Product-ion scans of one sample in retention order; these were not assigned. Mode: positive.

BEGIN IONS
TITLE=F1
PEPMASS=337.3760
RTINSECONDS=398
167.055 76
167.953 96
179.111 98
246.189 84
251.162 60
257.972 64
270.077 70
272.020 50
273.180 96
273.924 34
275.243 82
277.144 86
285.689 86
291.192 100
308.676 90
335.125 78
335.176 28
335.216 82
335.264 98
END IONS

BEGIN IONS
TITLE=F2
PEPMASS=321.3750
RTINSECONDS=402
99.111 50
162.145 36
199.023 38
199.166 38
200.914 27
208.972 40
210.185 27
211.206 34
221.069 23
241.191 36
261.178 30
277.210 29
285.236 35
287.206 64
288.211 26
299.131 34
304.224 31
306.251 32
307.003 30
315.679 22
319.136 30
319.218 100
END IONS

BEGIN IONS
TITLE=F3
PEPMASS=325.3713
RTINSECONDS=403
114.007 62
145.100 78
147.115 57
173.130 39
186.184 49
186.222 67
194.124 60
197.018 57
199.020 44
203.140 53
220.094 42
225.255 43
241.197 71
253.217 57
260.212 69
265.143 46
265.256 58
284.118 54
293.679 69
306.282 42
321.041 74
323.261 100
END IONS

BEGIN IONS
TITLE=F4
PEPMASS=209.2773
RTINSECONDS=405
97.099 47
97.986 47
107.085 59
109.100 48
111.075 64
125.127 38
139.113 48
149.162 54
166.975 34
169.189 48
187.056 6
191.176 100
191.200 62
192.098 24
192.186 51
END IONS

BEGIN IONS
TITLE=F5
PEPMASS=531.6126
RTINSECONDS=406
144.074 64
168.023 64
202.118 71
282.277 70
284.699 71
304.905 73
305.239 73
343.243 74
353.386 76
371.228 63
406.171 76
427.761 77
432.296 66
470.270 70
470.300 63
475.312 69
489.167 100
524.261 63
527.488 87
528.654 73
529.338 81
529.365 66
END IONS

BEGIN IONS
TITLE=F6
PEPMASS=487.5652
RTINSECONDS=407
102.067 68
111.077 72
154.893 84
163.105 82
189.043 68
208.217 63
211.067 68
237.093 65
239.243 65
304.169 62
309.187 60
360.004 60
370.197 91
397.154 60
435.252 65
447.029 88
467.336 66
475.046 60
480.465 71
485.343 100
485.780 65
485.810 69
END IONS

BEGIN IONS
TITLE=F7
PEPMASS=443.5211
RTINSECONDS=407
129.970 72
133.085 75
155.923 60
158.002 69
239.098 68
245.064 58
247.018 65
265.250 62
281.044 100
309.274 75
310.283 80
311.259 82
311.944 65
315.182 62
324.194 68
340.198 65
347.244 77
371.082 66
372.007 62
385.182 66
441.265 69
441.376 68
END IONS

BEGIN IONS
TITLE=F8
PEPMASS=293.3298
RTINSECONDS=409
109.108 74
139.106 35
149.026 47
153.000 48
158.187 60
160.135 100
163.109 48
164.116 46
180.170 26
187.111 57
201.089 49
204.109 31
221.188 25
227.092 38
255.210 40
259.247 37
269.124 47
273.212 54
276.195 61
277.112 33
290.951 31
291.165 34
END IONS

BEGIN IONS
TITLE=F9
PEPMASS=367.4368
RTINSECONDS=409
121.120 59
160.029 36
173.838 44
181.055 53
190.172 71
211.220 60
245.117 53
249.196 71
276.754 45
277.095 51
299.130 48
299.282 49
319.218 48
324.326 100
327.198 47
328.086 45
339.156 52
347.207 90
365.140 64
365.176 70
365.237 67
365.267 63
END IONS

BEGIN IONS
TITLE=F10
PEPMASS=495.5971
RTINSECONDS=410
98.973 46
102.069 44
127.111 41
133.082 69
171.034 43
177.109 41
181.101 46
213.225 100
255.224 65
283.177 41
285.059 42
292.073 50
327.192 43
335.214 45
396.100 42
409.337 44
410.772 46
451.263 62
457.209 44
473.261 54
480.409 48
481.412 46
END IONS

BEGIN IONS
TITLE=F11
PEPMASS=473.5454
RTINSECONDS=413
101.095 68
129.055 37
143.087 51
144.978 46
155.085 52
177.118 58
210.114 44
211.145 57
287.190 41
299.259 41
315.172 52
331.176 53
333.181 57
355.230 56
365.173 53
383.151 64
385.177 100
393.330 52
395.131 44
397.191 52
430.207 46
454.356 41
END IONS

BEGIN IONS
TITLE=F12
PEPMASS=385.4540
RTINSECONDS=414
109.104 18
133.087 13
145.018 13
172.889 13
194.957 12
197.113 13
207.096 14
212.207 15
238.053 12
255.254 11
259.914 14
261.163 13
287.010 13
290.958 11
292.273 12
323.764 16
329.261 12
343.214 12
382.274 13
382.830 16
383.183 100
383.251 12
END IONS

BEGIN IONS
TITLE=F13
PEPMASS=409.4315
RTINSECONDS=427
117.067 67
126.076 56
231.208 53
247.141 85
255.230 77
267.157 53
279.156 85
285.170 56
297.174 55
309.234 74
314.117 56
317.207 68
323.110 53
327.269 68
333.693 58
345.723 68
354.034 56
358.353 59
378.331 53
389.318 56
394.285 86
407.312 100
END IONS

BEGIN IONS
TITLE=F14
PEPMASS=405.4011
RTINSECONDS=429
119.091 10
128.079 11
187.112 16
221.121 15
237.268 16
257.782 10
283.255 11
304.378 10
312.190 14
316.803 17
325.269 100
325.335 14
326.270 42
327.276 13
345.197 10
345.904 10
365.202 10
371.290 13
378.344 12
386.179 13
388.380 16
403.353 13
END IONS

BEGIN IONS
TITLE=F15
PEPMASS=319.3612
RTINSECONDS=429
149.098 75
177.842 61
182.091 84
189.039 54
217.863 33
221.026 72
223.030 75
233.066 56
262.949 91
263.197 49
276.202 77
279.164 35
286.152 68
299.269 75
303.175 47
311.308 30
311.719 28
315.660 39
317.091 61
317.122 82
317.172 81
317.205 100
END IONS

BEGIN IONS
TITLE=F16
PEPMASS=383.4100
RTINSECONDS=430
107.071 76
156.974 37
187.028 48
201.054 32
236.032 43
266.702 39
267.788 42
270.118 30
303.289 100
304.288 79
304.312 43
316.088 36
319.216 31
327.193 29
337.261 41
341.205 48
343.200 29
357.220 30
363.316 35
364.287 39
381.279 32
381.326 29
END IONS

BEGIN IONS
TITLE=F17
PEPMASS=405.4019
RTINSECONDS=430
109.878 13
122.154 14
149.025 13
152.114 13
171.158 14
217.121 13
227.132 16
229.215 35
267.160 24
285.167 13
311.207 14
323.231 13
325.270 100
326.267 21
327.265 21
337.101 14
345.090 17
363.429 13
366.181 17
367.185 13
367.702 20
403.089 15
END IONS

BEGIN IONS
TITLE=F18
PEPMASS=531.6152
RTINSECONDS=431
97.880 17
197.089 19
221.112 18
263.197 15
269.255 21
283.264 18
305.667 21
309.160 16
331.204 15
371.255 18
371.681 17
373.186 17
385.366 16
429.529 16
451.326 16
457.013 17
475.193 17
483.112 16
484.114 17
495.379 15
528.662 17
529.346 100
END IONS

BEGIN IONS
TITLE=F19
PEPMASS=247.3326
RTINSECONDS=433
131.000 33
136.010 28
158.997 27
173.147 30
194.117 13
201.107 32
209.184 27
229.152 34
229.214 100
230.210 20
231.071 33
237.151 29
245.120 27
245.186 19
END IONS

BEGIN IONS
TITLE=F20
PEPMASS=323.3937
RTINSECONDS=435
128.034 89
129.930 58
241.216 47
247.065 49
277.085 35
277.214 64
279.835 34
303.174 47
321.123 76
321.198 66
321.246 100
END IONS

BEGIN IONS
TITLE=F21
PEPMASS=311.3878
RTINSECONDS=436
101.139 88
109.101 100
117.068 69
132.109 62
161.812 33
173.207 73
222.905 69
227.230 58
231.201 50
235.282 94
237.105 50
242.293 65
259.240 79
261.070 94
280.277 67
283.237 60
288.174 85
294.068 50
296.294 48
305.705 81
307.960 88
309.134 50
END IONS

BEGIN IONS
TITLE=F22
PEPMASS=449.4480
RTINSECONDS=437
155.102 5
157.977 4
248.047 5
283.270 5
309.169 5
343.242 6
364.377 7
368.911 6
369.106 5
369.294 100
369.373 6
369.989 5
370.180 4
370.300 31
371.299 6
404.270 4
441.252 5
446.690 6
446.859 5
447.272 5
447.326 5
447.380 5
END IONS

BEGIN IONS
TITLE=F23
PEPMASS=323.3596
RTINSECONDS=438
127.114 44
150.197 32
160.128 65
181.085 49
197.122 9
199.133 100
208.913 52
219.162 55
231.174 45
233.196 42
261.887 48
262.232 45
265.175 53
265.250 48
277.221 39
278.249 49
302.121 48
320.937 25
321.236 91
321.279 47
END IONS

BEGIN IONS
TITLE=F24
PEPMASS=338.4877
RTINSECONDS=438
109.098 59
121.103 100
125.132 72
139.069 60
141.987 78
153.160 69
163.143 88
170.156 71
177.154 62
184.169 72
187.002 69
193.122 76
226.217 83
237.221 91
240.780 83
248.038 78
255.206 62
265.250 62
281.207 78
303.298 59
321.304 64
322.316 91
END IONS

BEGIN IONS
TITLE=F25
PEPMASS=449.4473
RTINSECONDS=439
181.056 6
199.111 8
201.098 8
259.160 8
264.175 7
267.009 6
279.185 5
282.273 8
291.192 7
320.139 7
332.939 7
335.905 6
348.319 6
349.174 6
369.295 100
370.296 21
372.301 6
372.719 5
405.708 5
410.222 6
429.362 6
447.305 6
END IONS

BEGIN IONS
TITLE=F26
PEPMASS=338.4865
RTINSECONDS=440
84.881 27
121.094 28
139.109 26
192.018 24
198.183 28
209.227 32
212.199 32
222.050 32
244.955 27
247.265 33
250.987 37
253.252 28
254.247 35
254.282 27
279.159 36
294.311 24
295.144 26
304.308 32
305.013 31
320.332 27
321.310 100
322.311 27
END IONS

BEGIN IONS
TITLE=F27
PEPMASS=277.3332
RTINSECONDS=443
100.990 53
134.984 84
153.826 53
195.904 75
217.021 72
223.164 68
235.128 88
236.151 100
275.109 100
275.224 75
END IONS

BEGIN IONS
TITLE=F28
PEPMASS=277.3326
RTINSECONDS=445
149.093 79
150.052 75
151.060 100
180.083 90
218.016 85
233.221 83
237.118 98
245.149 92
255.128 67
262.094 83
275.109 79
END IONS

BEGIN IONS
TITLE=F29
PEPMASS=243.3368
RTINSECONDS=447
95.085 26
101.057 100
102.062 62
103.072 61
109.104 80
115.073 59
117.093 55
118.091 61
123.108 65
131.101 48
137.140 68
145.118 47
191.181 61
199.167 65
200.174 48
201.180 64
205.191 65
206.196 67
208.218 64
226.889 30
241.167 30
END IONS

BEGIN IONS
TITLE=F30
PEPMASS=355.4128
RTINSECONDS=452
129.010 55
135.086 64
151.150 63
187.065 59
206.939 60
225.901 51
262.213 55
263.817 49
265.250 56
275.197 53
283.267 75
287.206 59
296.281 62
306.206 75
309.289 62
313.178 100
315.231 51
321.316 55
335.301 68
338.336 97
353.270 81
353.883 49
END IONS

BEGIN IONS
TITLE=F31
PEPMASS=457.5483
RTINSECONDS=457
107.020 35
162.073 34
169.084 30
188.129 37
221.121 27
231.048 28
237.078 28
266.825 33
283.259 93
289.085 42
342.662 29
345.235 26
353.278 26
354.064 35
369.031 32
382.076 26
385.784 37
431.391 28
439.242 34
444.491 35
454.498 38
455.329 100
END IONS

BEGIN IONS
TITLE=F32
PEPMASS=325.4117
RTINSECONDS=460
94.882 77
106.077 79
129.133 91
131.030 70
155.909 79
159.899 95
183.169 66
203.090 82
205.259 57
211.024 52
223.101 75
225.041 59
243.988 52
249.212 100
261.279 68
267.265 64
281.235 64
283.127 48
284.293 61
291.257 64
307.256 55
323.249 73
END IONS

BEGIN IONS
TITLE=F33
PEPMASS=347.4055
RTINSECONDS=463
81.068 17
121.050 21
131.007 20
141.173 22
163.146 21
173.112 14
177.091 14
179.144 16
206.072 14
208.011 19
211.070 17
216.865 18
218.103 14
268.899 21
289.876 25
304.239 19
325.204 14
328.157 14
331.221 16
333.954 22
345.096 18
345.242 100
END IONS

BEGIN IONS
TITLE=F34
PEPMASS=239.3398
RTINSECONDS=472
95.088 30
97.100 19
109.103 100
110.051 10
123.114 23
125.130 20
137.133 20
138.144 22
151.150 21
161.899 12
165.161 27
170.094 16
180.187 19
182.083 19
183.108 5
211.076 18
221.223 21
237.139 22
END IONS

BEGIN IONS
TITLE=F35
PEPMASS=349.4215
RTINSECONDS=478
149.000 24
151.123 23
177.033 20
181.117 16
212.770 15
232.944 25
242.200 16
251.965 23
275.121 17
306.241 8
307.241 17
315.142 20
321.212 16
345.015 10
347.252 100
END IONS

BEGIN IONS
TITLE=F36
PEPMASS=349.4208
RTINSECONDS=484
85.004 68
134.915 73
147.116 20
184.856 62
256.783 54
266.938 58
278.728 39
286.037 49
286.859 28
287.081 46
301.002 90
303.198 37
307.800 52
316.189 42
320.810 45
336.731 46
337.304 44
338.025 51
343.324 25
347.129 35
347.174 32
347.250 100
END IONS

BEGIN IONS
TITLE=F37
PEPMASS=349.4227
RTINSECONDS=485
141.862 53
158.108 49
218.169 40
243.295 47
272.711 77
289.156 51
301.054 60
305.240 61
322.941 53
327.212 82
327.250 86
335.178 74
342.698 26
343.001 100
345.249 18
347.174 46
347.281 21
347.901 40
END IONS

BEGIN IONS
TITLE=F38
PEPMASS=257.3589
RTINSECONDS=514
103.074 15
112.928 14
123.117 17
139.111 17
159.137 18
173.161 14
185.102 14
192.067 6
198.821 20
211.202 20
229.216 100
230.220 44
231.224 12
247.230 38
248.222 8
249.233 11
255.152 7
255.231 13
END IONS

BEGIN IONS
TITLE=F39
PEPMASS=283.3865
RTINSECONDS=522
83.921 33
109.098 36
121.102 39
123.117 30
125.098 32
132.893 33
135.002 28
135.116 100
136.128 28
137.129 28
143.104 30
153.133 30
154.961 31
157.123 30
167.073 29
181.219 40
185.148 33
209.223 31
219.213 72
220.218 30
237.220 84
257.149 29
END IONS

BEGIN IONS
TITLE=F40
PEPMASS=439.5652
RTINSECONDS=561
135.055 35
164.989 26
220.113 42
223.144 33
247.093 26
267.036 12
275.202 29
288.064 28
301.077 33
306.328 36
310.088 40
313.204 27
315.108 33
329.360 24
345.211 39
371.297 29
372.299 36
372.422 24
383.020 28
405.299 29
437.398 100
END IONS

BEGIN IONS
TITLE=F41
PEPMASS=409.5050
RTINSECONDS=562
135.025 67
145.010 57
193.086 38
199.819 38
203.016 36
233.947 54
271.015 39
272.020 60
273.111 44
291.121 56
323.187 23
354.206 33
366.251 56
368.055 24
378.389 100
392.401 36
393.419 70
403.313 30
405.795 33
406.894 23
407.241 50
407.400 44
END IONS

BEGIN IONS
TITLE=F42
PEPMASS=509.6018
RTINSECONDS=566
126.961 31
127.098 40
135.071 31
171.147 36
191.052 33
237.041 29
310.162 37
315.315 40
323.400 30
363.982 33
376.162 33
381.457 33
396.075 44
421.501 30
427.423 33
439.364 54
442.298 30
474.527 31
494.455 44
507.462 33
507.582 100
508.040 39
END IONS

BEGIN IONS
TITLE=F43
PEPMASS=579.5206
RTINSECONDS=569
142.935 9
164.834 7
164.915 100
166.913 6
210.184 7
210.919 16
210.949 6
253.100 6
265.246 7
281.164 6
310.229 6
315.869 8
440.961 6
441.099 8
483.207 7
511.263 10
512.279 10
529.284 7
545.873 7
562.488 10
563.466 9
576.110 7
END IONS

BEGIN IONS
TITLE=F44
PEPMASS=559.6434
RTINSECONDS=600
135.002 100
135.018 53
151.035 49
158.962 80
160.133 50
226.943 50
253.883 47
268.961 55
270.980 51
285.936 48
315.005 48
378.904 70
433.094 58
449.965 58
476.394 50
491.929 47
529.323 55
548.904 52
556.530 76
556.708 58
557.365 92
557.428 84
END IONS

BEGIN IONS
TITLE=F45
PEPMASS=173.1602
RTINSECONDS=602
114.088 100
120.078 54
131.077 27
END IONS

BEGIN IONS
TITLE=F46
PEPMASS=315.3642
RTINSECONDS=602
131.022 51
143.954 74
215.147 30
220.767 51
249.076 58
250.154 49
268.008 45
291.238 30
306.010 58
313.212 46
313.370 100
END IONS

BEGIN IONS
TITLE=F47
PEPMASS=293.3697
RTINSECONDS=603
89.095 9
112.105 8
142.120 8
142.910 8
149.987 5
156.985 2
158.965 14
160.133 100
161.135 17
162.037 3
162.874 6
205.079 5
213.946 10
226.951 4
248.172 5
249.138 7
276.869 4
END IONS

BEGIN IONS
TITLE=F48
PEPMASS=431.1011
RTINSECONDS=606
158.962 26
160.987 14
226.952 100
228.949 23
231.158 25
292.956 24
294.936 18
296.899 25
428.306 20
429.319 20
END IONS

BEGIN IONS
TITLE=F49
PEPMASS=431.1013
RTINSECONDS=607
133.073 10
150.980 15
158.966 17
198.007 10
226.949 100
228.972 6
267.033 11
294.933 12
329.927 12
397.725 20
414.421 2
429.207 10
429.235 16
429.470 11
END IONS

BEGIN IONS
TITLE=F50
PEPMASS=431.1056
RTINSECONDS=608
100.009 11
114.997 4
127.967 2
151.944 9
158.965 15
158.988 13
212.023 12
226.948 100
227.948 9
247.844 9
265.957 11
270.978 16
299.192 8
308.960 10
321.954 18
365.133 11
428.286 11
429.295 15
429.333 18
END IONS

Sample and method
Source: Homo sapiens
Mass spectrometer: maXis
This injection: clinical group: healthy; material: skin swab; method: electrospray ionization (positive), C18 reverse phase, maXis Impact; extract: ethanol-water (1:1)
Project: 3D molecular analysis of skin surface -man -Woman. MS/MS Data
